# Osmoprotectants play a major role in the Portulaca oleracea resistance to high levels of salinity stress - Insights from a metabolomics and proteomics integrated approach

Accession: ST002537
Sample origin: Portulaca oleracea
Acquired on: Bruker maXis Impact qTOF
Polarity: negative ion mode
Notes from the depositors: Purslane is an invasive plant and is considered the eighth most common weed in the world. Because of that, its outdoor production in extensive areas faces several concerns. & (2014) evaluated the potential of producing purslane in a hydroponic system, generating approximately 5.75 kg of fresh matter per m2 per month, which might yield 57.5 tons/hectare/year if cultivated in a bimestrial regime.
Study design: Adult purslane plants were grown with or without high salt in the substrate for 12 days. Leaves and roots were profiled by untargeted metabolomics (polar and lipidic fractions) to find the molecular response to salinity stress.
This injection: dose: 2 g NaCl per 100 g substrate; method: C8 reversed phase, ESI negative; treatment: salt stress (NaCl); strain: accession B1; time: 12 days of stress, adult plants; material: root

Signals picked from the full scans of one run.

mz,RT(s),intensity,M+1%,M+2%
1635.9,5,1.1e4,-,-
602.0,5,1.3e6,35,-
1034.0,5,1.3e6,17,2
1334.0,5,1.1e6,25,3
1305.9,5,1.9e4,-,-
408.0,5,1.5e3,-,-
302.0,6,2.6e5,4,-
1555.9,6,9.4e3,-,-
1056.0,6,3.9e3,-,-
520.9,6,1.1e4,-,-
384.9,6,8.7e3,-,-
656.9,6,3.9e3,-,-
616.0,7,1.3e6,12,-
1267.0,7,7.2e4,9,-
1567.0,7,4.3e4,10,-
556.0,7,3.8e4,5,-
792.9,7,2.2e3,-,-
316.0,7,1.1e5,5,-
967.0,7,7.4e4,10,-
666.0,7,3.6e4,7,-
734.0,7,3.3e4,8,-
586.0,7,4.3e3,-,-
310.9,15,9.0e2,-,-
384.9,40,9.2e2,-,-
377.1,56,1.9e3,-,-
306.9,56,1.0e3,-,-
341.1,57,4.6e3,-,-
387.1,57,1.3e3,-,-
455.1,57,1.2e3,-,-
313.1,58,6.9e3,18,-
311.1,67,1.1e3,-,-
325.2,70,1.6e3,-,-
966.0,82,9.0e2,-,-
966.0,90,8.7e2,-,-
966.0,114,1.1e3,-,-
966.0,120,8.5e2,-,-
833.5,141,8.4e2,-,-
695.5,148,1.4e3,-,-
687.4,158,9.4e2,-,-
619.4,161,2.3e3,54,-
607.4,161,2.1e3,-,-
671.5,165,2.0e3,-,-
966.0,165,1.1e3,-,-
622.4,173,1.8e3,-,-
689.4,175,1.8e3,-,-
621.4,176,5.1e3,-,-
383.4,178,1.1e3,-,-
459.3,196,1.4e3,-,-
601.4,250,2.4e3,43,-
487.4,251,1.6e4,31,-
806.6,302,1.7e3,-,-
888.7,306,1.5e3,-,-
501.4,310,8.6e2,-,-
501.4,315,1.1e3,-,-
629.4,316,1.5e3,-,-
471.4,317,2.1e4,24,4
515.4,319,8.5e3,29,-
544.4,397,2.9e3,-,-
543.4,400,8.0e3,-,-
657.4,401,2.1e3,-,-
499.4,402,3.5e3,36,-
310.9,424,7.6e2,-,-
384.9,462,1.0e3,-,-
384.9,476,9.2e2,-,-
685.5,495,2.2e3,-,-
571.5,496,7.7e3,34,-
527.4,502,1.2e3,-,-
384.9,536,8.6e2,-,-
599.5,604,5.8e3,-,-
600.5,606,2.1e3,-,-
713.5,607,1.8e3,-,-
384.9,614,9.4e2,-,-
384.9,712,9.5e2,-,-
384.9,755,8.0e2,-,-
384.9,844,7.7e2,-,-
384.9,905,8.3e2,-,-
384.9,954,8.9e2,-,-
384.9,989,8.2e2,-,-
384.9,1006,1.1e3,-,-
384.9,1016,9.0e2,-,-
384.9,1028,8.6e2,-,-
384.9,1094,9.6e2,-,-
322.9,1101,8.3e2,-,-
310.9,1172,9.0e2,-,-
310.9,1191,8.7e2,-,-
